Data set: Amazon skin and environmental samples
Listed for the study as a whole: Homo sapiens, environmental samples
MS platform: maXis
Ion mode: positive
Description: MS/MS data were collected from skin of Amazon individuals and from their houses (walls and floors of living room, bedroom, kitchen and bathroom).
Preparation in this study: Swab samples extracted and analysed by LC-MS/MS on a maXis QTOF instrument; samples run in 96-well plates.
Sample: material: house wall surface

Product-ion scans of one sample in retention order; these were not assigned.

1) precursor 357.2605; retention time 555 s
109.0996, Intensität 3; 123.1187, Intensität 3; 143.0872, Intensität 3; 184.8873, Intensität 3; 232.0970, Intensität 2; 256.1162, Intensität 2; 280.2617, Intensität 2; 298.1106, Intensität 3;
315.1678, Intensität 3; 322.2484, Intensität 2; 353.6718, Intensität 1; 354.2964, Intensität 1; 355.0752, Intensität 2; 355.1726, Intensität 3; 355.2438, Intensität 5; 355.2830, Intensität 22;
355.7311, Intensität 2; 357.2621, Intensität 100

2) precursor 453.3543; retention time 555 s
101.0232, Intensität 3; 110.1070, Intensität 8; 111.1211, Intensität 3; 117.0538, Intensität 3; 121.0997, Intensität 4; 141.0965, Intensität 3; 153.1661, Intensität 3; 162.0938, Intensität 4;
173.0952, Intensität 3; 176.0819, Intensität 4; 191.1791, Intensität 3; 229.0209, Intensität 3; 240.1867, Intensität 4; 240.2668, Intensität 3; 247.0505, Intensität 4; 247.2256, Intensität 3;
254.0998, Intensität 5; 255.0991, Intensität 3; 256.3040, Intensität 4; 265.0571, Intensität 3; 275.1992, Intensität 3; 281.2245, Intensität 3; 284.1694, Intensität 3; 291.1898, Intensität 4;
312.1959, Intensität 3; 313.2331, Intensität 3; 317.6787, Intensität 4; 325.2532, Intensität 3; 332.1557, Intensität 4; 339.2076, Intensität 3; 341.2391, Intensität 3; 399.3092, Intensität 4;
413.2097, Intensität 3; 415.4192, Intensität 3; 437.3757, Intensität 4; 453.3547, Intensität 100

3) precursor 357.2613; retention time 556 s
95.0497, Intensität 4; 128.9800, Intensität 2; 177.0941, Intensität 4; 183.1428, Intensität 2; 190.1336, Intensität 3; 207.2094, Intensität 3; 218.1654, Intensität 3; 221.1000, Intensität 4;
239.2299, Intensität 3; 243.2038, Intensität 2; 244.1006, Intensität 2; 253.0967, Intensität 3; 256.1104, Intensität 2; 302.2930, Intensität 3; 319.2262, Intensität 2; 328.1935, Intensität 3;
338.1947, Intensität 3; 338.2240, Intensität 3; 338.3468, Intensität 4; 339.3327, Intensität 4; 340.2526, Intensität 3; 341.1994, Intensität 2; 352.7197, Intensität 2; 355.2814, Intensität 17;
357.2628, Intensität 100

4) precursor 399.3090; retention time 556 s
95.0826, Intensität 2; 133.0946, Intensität 4; 139.0943, Intensität 3; 147.1180, Intensität 4; 149.1287, Intensität 4; 161.1309, Intensität 4; 162.1346, Intensität 4; 165.0895, Intensität 3;
175.1470, Intensität 3; 191.0009, Intensität 3; 192.1897, Intensität 3; 199.0717, Intensität 6; 201.1614, Intensität 3; 218.1919, Intensität 3; 224.0959, Intensität 3; 241.1958, Intensität 5;
244.2218, Intensität 3; 284.2680, Intensität 5; 287.2799, Intensität 3; 290.1160, Intensität 4; 299.1615, Intensität 6; 299.2691, Intensität 3; 300.1640, Intensität 3; 333.2043, Intensität 4;
339.1497, Intensität 3; 339.7357, Intensität 3; 340.3480, Intensität 3; 347.2153, Intensität 3; 353.1380, Intensität 3; 381.3181, Intensität 3; 397.1748, Intensität 4; 397.2350, Intensität 3;
397.2850, Intensität 4; 397.3781, Intensität 9; 397.4331, Intensität 3; 399.3075, Intensität 100

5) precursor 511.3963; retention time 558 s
87.0477, Intensität 4; 89.0625, Intensität 3; 95.0863, Intensität 3; 117.0903, Intensität 3; 119.0844, Intensität 3; 133.0821, Intensität 3; 167.1134, Intensität 3; 188.1127, Intensität 3;
203.1771, Intensität 3; 209.1194, Intensität 3; 211.1483, Intensität 4; 240.2329, Intensität 3; 245.1823, Intensität 3; 256.3008, Intensität 2; 265.1348, Intensität 3; 268.1181, Intensität 3;
282.1420, Intensität 3; 283.1581, Intensität 5; 285.3402, Intensität 5; 291.2271, Intensität 3; 319.2255, Intensität 4; 400.3706, Intensität 2; 425.3627, Intensität 3; 432.8150, Intensität 4;
463.4280, Intensität 3; 469.3272, Intensität 3; 469.3725, Intensität 6; 473.0472, Intensität 3; 495.4631, Intensität 3; 508.4469, Intensität 2; 508.5800, Intensität 16; 509.3932, Intensität 3;
509.4082, Intensität 6; 509.4561, Intensität 6; 509.5867, Intensität 12; 511.3955, Intensität 100

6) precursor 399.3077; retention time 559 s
87.0459, Intensität 4; 94.0674, Intensität 6; 95.0824, Intensität 3; 109.0767, Intensität 5; 121.0975, Intensität 4; 123.1142, Intensität 3; 124.0890, Intensität 5; 135.1180, Intensität 8;
160.9517, Intensität 3; 172.0974, Intensität 4; 187.1405, Intensität 4; 199.0713, Intensität 4; 201.1299, Intensität 5; 203.0631, Intensität 3; 208.9325, Intensität 3; 213.0041, Intensität 3;
251.0476, Intensität 3; 255.1245, Intensität 5; 278.9918, Intensität 4; 301.1493, Intensität 3; 316.1674, Intensität 3; 331.2577, Intensität 6; 355.1951, Intensität 5; 361.1965, Intensität 4;
370.1648, Intensität 4; 379.3283, Intensität 4; 380.3086, Intensität 4; 381.2940, Intensität 3; 382.2768, Intensität 3; 394.0074, Intensität 3; 395.2791, Intensität 4; 397.2931, Intensität 8;
397.3208, Intensität 6; 397.3584, Intensität 3; 397.3861, Intensität 7; 399.3083, Intensität 100

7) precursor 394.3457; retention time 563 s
87.0458, Intensität 5; 95.0843, Intensität 4; 99.1159, Intensität 4; 109.0996, Intensität 4; 125.0342, Intensität 5; 143.0991, Intensität 5; 145.1014, Intensität 11; 162.1317, Intensität 4;
165.1607, Intensität 4; 177.1176, Intensität 5; 188.1563, Intensität 4; 189.1667, Intensität 6; 198.1383, Intensität 4; 201.1637, Intensität 5; 210.1383, Intensität 4; 213.1550, Intensität 4;
214.1256, Intensität 4; 225.8966, Intensität 5; 227.1803, Intensität 5; 237.1215, Intensität 4; 243.2125, Intensität 4; 251.1743, Intensität 4; 253.1571, Intensität 8; 254.0998, Intensität 4;
267.1742, Intensität 4; 268.1808, Intensität 9; 269.1851, Intensität 5; 324.2658, Intensität 4; 327.3001, Intensität 5; 334.2133, Intensität 4; 354.3974, Intensität 4; 367.2177, Intensität 4;
377.3231, Intensität 5; 380.2969, Intensität 4; 389.7450, Intensität 5; 394.3459, Intensität 100

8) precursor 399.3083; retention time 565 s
97.1015, Intensität 4; 121.0998, Intensität 3; 149.1358, Intensität 4; 153.0531, Intensität 5; 163.1485, Intensität 3; 172.0963, Intensität 3; 183.1479, Intensität 2; 199.0702, Intensität 4;
203.0123, Intensität 3; 221.1145, Intensität 4; 226.0641, Intensität 3; 234.2222, Intensität 2; 243.0702, Intensität 3; 245.8927, Intensität 3; 251.1392, Intensität 4; 291.8316, Intensität 1;
295.9145, Intensität 3; 296.2840, Intensität 3; 299.1690, Intensität 4; 300.1636, Intensität 3; 309.1999, Intensität 4; 320.2923, Intensität 2; 332.9935, Intensität 3; 341.0484, Intensität 3;
357.1464, Intensität 4; 379.4060, Intensität 3; 380.3050, Intensität 3; 388.2044, Intensität 2; 397.2263, Intensität 3; 399.3072, Intensität 100

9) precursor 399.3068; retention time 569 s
84.0852, Intensität 5; 89.0626, Intensität 4; 90.9772, Intensität 5; 109.0976, Intensität 4; 144.0115, Intensität 5; 170.0873, Intensität 4; 172.1079, Intensität 4; 175.1467, Intensität 12;
189.0684, Intensität 3; 199.0771, Intensität 5; 228.1824, Intensität 5; 231.1834, Intensität 4; 233.1585, Intensität 3; 243.1848, Intensität 6; 261.1071, Intensität 2; 273.1517, Intensität 5;
284.8100, Intensität 4; 300.2049, Intensität 4; 309.1370, Intensität 5; 311.9678, Intensität 5; 319.3323, Intensität 3; 329.2202, Intensität 3; 339.2334, Intensität 4; 340.2008, Intensität 3;
342.1286, Intensität 3; 369.2018, Intensität 6; 375.1466, Intensität 7; 379.3053, Intensität 6; 380.3033, Intensität 6; 397.2502, Intensität 4; 397.2899, Intensität 7; 397.3572, Intensität 5;
399.3065, Intensität 100

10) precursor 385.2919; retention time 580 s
110.0719, Intensität 9; 131.1728, Intensität 2; 153.0854, Intensität 9; 199.1449, Intensität 5; 201.1644, Intensität 10; 202.1243, Intensität 7; 257.1585, Intensität 7; 257.9977, Intensität 6;
260.0936, Intensität 6; 299.9198, Intensität 7; 328.2299, Intensität 6; 329.2500, Intensität 11; 343.1342, Intensität 11; 349.0704, Intensität 7; 365.1836, Intensität 10; 382.4491, Intensität 7;
383.1454, Intensität 7; 383.1882, Intensität 4; 383.2777, Intensität 6; 383.3328, Intensität 16; 383.4240, Intensität 6; 383.7449, Intensität 2; 385.2929, Intensität 100

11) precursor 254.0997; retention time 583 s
87.0417, Intensität 10; 172.0970, Intensität 100; 173.1023, Intensität 15; 174.1037, Intensität 4; 189.1613, Intensität 5; 194.0808, Intensität 4; 195.0776, Intensität 3; 199.1219, Intensität 4;
220.1104, Intensität 3; 227.1564, Intensität 5; 252.1483, Intensität 5; 254.0972, Intensität 51

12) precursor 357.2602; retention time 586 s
107.0842, Intensität 1; 149.0287, Intensität 1; 149.1306, Intensität 1; 165.1248, Intensität 2; 206.0228, Intensität 2; 208.1399, Intensität 1; 284.1154, Intensität 2; 290.1049, Intensität 1;
306.1237, Intensität 2; 311.2899, Intensität 2; 322.2231, Intensität 2; 338.2485, Intensität 1; 338.3441, Intensität 2; 340.1782, Intensität 1; 354.1838, Intensität 1; 355.1685, Intensität 3;
355.2791, Intensität 11; 357.2599, Intensität 100

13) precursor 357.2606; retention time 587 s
143.1064, Intensität 1; 147.1154, Intensität 1; 162.9962, Intensität 2; 172.0897, Intensität 2; 184.8902, Intensität 2; 197.1351, Intensität 2; 224.0748, Intensität 1; 228.1104, Intensität 1;
242.8440, Intensität 1; 247.1070, Intensität 2; 255.0803, Intensität 1; 266.1428, Intensität 1; 287.0558, Intensität 1; 287.1669, Intensität 1; 288.9857, Intensität 1; 289.1040, Intensität 2;
296.2533, Intensität 2; 303.1055, Intensität 2; 306.3504, Intensität 2; 311.2379, Intensität 1; 317.1618, Intensität 1; 338.3333, Intensität 1; 339.3653, Intensität 2; 351.3988, Intensität 1;
355.0269, Intensität 2; 355.1505, Intensität 1; 355.2385, Intensität 2; 355.2823, Intensität 22; 355.3978, Intensität 2; 357.2619, Intensität 100

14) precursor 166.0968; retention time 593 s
81.0414, Intensität 17; 86.0582, Intensität 22; 107.0576, Intensität 34; 121.0976, Intensität 12; 123.0923, Intensität 12; 124.0881, Intensität 31; 125.0824, Intensität 24; 137.1059, Intensität 13;
148.0843, Intensität 17; 149.0824, Intensität 17; 150.0622, Intensität 5; 150.9916, Intensität 17; 166.0995, Intensität 100

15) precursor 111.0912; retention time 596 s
88.9839, Intensität 3; 111.0921, Intensität 100

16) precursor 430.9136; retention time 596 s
90.9764, Intensität 19; 158.9631, Intensität 18; 192.1179, Intensität 7; 226.9513, Intensität 100; 227.1836, Intensität 5; 227.9647, Intensität 11; 228.9521, Intensität 5; 237.9553, Intensität 4;
278.1427, Intensität 13; 294.9336, Intensität 8; 295.1867, Intensität 9; 301.1773, Intensität 4; 321.2432, Intensität 6; 325.1712, Intensität 7; 362.9305, Intensität 9; 365.1905, Intensität 6;
372.1648, Intensität 8; 384.1922, Intensität 6; 387.3278, Intensität 6; 394.2724, Intensität 8; 395.2836, Intensität 7; 411.2767, Intensität 6; 428.1421, Intensität 7; 429.2618, Intensität 7;
429.3169, Intensität 22

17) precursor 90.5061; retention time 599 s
77.9984, Intensität 28; 78.9995, Intensität 34; 79.0167, Intensität 78; 79.9922, Intensität 12; 82.9947, Intensität 14; 84.9898, Intensität 13; 87.0027, Intensität 75; 87.9030, Intensität 9;
88.0026, Intensität 65; 88.0219, Intensität 100; 89.0024, Intensität 12

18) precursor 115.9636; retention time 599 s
74.9358, Intensität 20; 85.0302, Intensität 5; 87.9253, Intensität 12; 88.9293, Intensität 9; 90.9505, Intensität 7; 93.0001, Intensität 11; 96.9681, Intensität 5; 97.9318, Intensität 9;
97.9672, Intensität 16; 98.9555, Intensität 5; 110.9554, Intensität 9; 113.9640, Intensität 12; 115.9646, Intensität 100

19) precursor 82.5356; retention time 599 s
78.9536, Intensität 10; 79.0175, Intensität 100; 79.0738, Intensität 6; 80.0349, Intensität 31; 81.0161, Intensität 26

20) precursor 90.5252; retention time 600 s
75.0082, Intensität 9; 75.9981, Intensität 12; 77.9991, Intensität 30; 79.0166, Intensität 88; 79.9940, Intensität 9; 80.9947, Intensität 11; 81.9386, Intensität 7; 82.0214, Intensität 9;
83.9939, Intensität 18; 87.0038, Intensität 62; 87.9161, Intensität 11; 87.9347, Intensität 11; 88.0036, Intensität 24; 88.0225, Intensität 100; 89.0003, Intensität 12

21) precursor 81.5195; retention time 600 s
78.9925, Intensität 9; 79.0170, Intensität 100; 79.1216, Intensität 7; 79.1428, Intensität 4; 79.5200, Intensität 15; 79.8643, Intensität 3

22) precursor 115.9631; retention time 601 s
91.9944, Intensität 12; 92.9983, Intensität 17; 93.9979, Intensität 23; 94.9448, Intensität 13; 95.0068, Intensität 23; 97.9338, Intensität 21; 97.9722, Intensität 21; 97.9909, Intensität 12;
98.9576, Intensität 5; 104.0042, Intensität 18; 108.9646, Intensität 15; 109.9672, Intensität 19; 110.8529, Intensität 20; 110.9367, Intensität 11; 113.9627, Intensität 26; 115.9635, Intensität 100
